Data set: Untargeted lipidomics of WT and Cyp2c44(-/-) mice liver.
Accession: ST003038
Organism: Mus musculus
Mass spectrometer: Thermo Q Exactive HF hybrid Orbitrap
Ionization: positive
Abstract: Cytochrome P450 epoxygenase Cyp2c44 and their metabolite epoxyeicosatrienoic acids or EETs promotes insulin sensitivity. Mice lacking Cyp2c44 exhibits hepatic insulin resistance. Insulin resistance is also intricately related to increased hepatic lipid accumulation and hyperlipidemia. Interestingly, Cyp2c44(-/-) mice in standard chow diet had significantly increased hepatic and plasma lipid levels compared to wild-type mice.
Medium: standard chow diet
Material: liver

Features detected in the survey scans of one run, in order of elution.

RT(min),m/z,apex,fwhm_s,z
8.89,1504.1058,2.0e6,3,-
8.89,890.6637,1.9e6,4,1
8.89,698.5722,1.7e6,4,1
8.89,832.6634,1.7e6,4,1
8.89,1548.1254,1.6e6,4,1
8.89,283.2053,1.6e6,5,-
8.89,361.2734,1.4e6,3,-
8.89,750.7324,1.0e6,4,-
8.89,1534.1051,9.2e5,4,1
8.91,732.5554,8.1e6,3,1
8.91,567.4769,7.6e6,5,1
8.91,672.5565,5.3e6,5,1
8.91,1146.9620,5.1e6,3,1
8.91,872.6528,3.8e6,3,1
8.91,552.5340,3.1e6,4,1
8.91,549.4653,2.6e6,5,1
8.91,417.3358,1.8e6,4,-
8.91,1508.1982,1.7e6,3,-
8.91,1590.1712,1.4e6,2,1
8.91,876.6471,1.3e6,4,-
8.91,209.6541,1.1e6,4,-
8.91,429.3721,1.0e6,14,-
8.91,209.6603,9.4e5,5,-
8.92,713.5924,4.3e6,8,-
8.92,1542.1746,4.2e6,2,1
8.92,1584.1901,3.9e6,4,1
8.92,1345.0609,3.4e6,3,-
8.92,1558.1739,3.3e6,8,1
8.92,1532.1541,1.9e6,5,1
8.92,1566.1755,1.8e6,5,1
8.92,716.5970,9.7e5,5,-
8.94,846.6391,8.3e6,4,1
8.94,874.6699,6.0e6,5,1
8.94,789.6894,2.9e6,4,-
8.94,789.5520,2.9e6,5,-
8.94,1490.1490,2.1e6,4,-
8.94,1516.1637,2.0e6,4,1
8.94,780.6310,1.7e6,5,1
8.94,558.5095,1.2e6,4,-
8.95,1183.0206,8.0e6,4,1
8.95,1209.0347,7.3e6,3,1
8.95,1381.1206,5.6e6,3,1
8.95,1407.1357,5.6e6,3,1
8.95,794.1261,3.9e6,3,-
8.95,783.1666,3.8e6,3,-
8.95,788.1963,2.5e6,4,-
8.95,742.6117,2.5e6,6,1
8.95,1524.1944,2.5e6,3,1
8.95,783.1215,2.4e6,3,1
8.95,1329.0673,2.2e6,3,1
8.95,794.1718,2.1e6,4,-
8.95,632.6025,1.8e6,3,-
8.95,1355.1004,1.8e6,5,1
8.95,1303.0543,1.1e6,8,-
8.95,1178.0201,9.7e5,6,-
8.95,1433.1509,9.4e5,3,-
8.96,728.5599,7.0e6,6,1
8.96,1255.0762,4.6e6,4,1
8.96,610.2536,2.0e6,4,-
8.96,704.5572,2.0e6,5,1
8.96,632.5699,1.9e6,3,-
8.96,203.9051,9.7e5,5,-
8.97,619.5296,8.8e6,4,1
8.97,593.5137,8.2e6,3,1
8.97,610.8159,2.7e6,4,-
8.97,263.2368,2.3e6,3,-
8.97,300.9875,1.8e6,11,-
8.97,203.6540,1.6e6,6,-
8.97,203.6602,1.4e6,6,-
8.97,1573.2618,1.4e6,4,1
8.97,615.4968,1.0e6,3,-
8.99,538.5186,5.6e6,4,1
8.99,730.5751,5.1e6,4,1
8.99,830.6076,3.7e6,4,1
8.99,202.9132,1.5e6,5,-
8.99,1206.7917,1.5e6,4,-
8.99,817.6807,1.4e6,6,-
8.99,766.5749,1.3e6,8,-
8.99,642.5454,1.2e6,3,-
8.99,202.9191,1.1e6,4,-
8.99,1534.1812,9.4e5,6,1
9.01,734.6067,4.4e6,5,1
9.01,676.5300,3.9e6,4,1
9.01,1180.8723,2.8e6,7,1
9.01,747.6372,2.6e6,3,-
9.01,1150.9937,2.2e6,4,1
9.01,1557.2271,1.9e6,3,1
9.01,674.5740,1.7e6,5,1
9.01,818.5936,1.4e6,3,-
9.01,1177.0162,1.1e6,6,-
9.01,1340.0779,9.2e5,3,-
9.02,1505.1974,4.4e6,3,1
9.02,1531.2136,3.4e6,4,1
9.02,670.5785,3.3e6,4,1
9.02,852.6458,2.6e6,6,1
9.02,916.6795,2.2e6,4,1
9.02,1493.1304,2.0e6,3,-
9.02,1501.9420,1.5e6,4,1
9.02,720.7239,1.4e6,6,1
9.02,832.6239,1.2e6,6,1
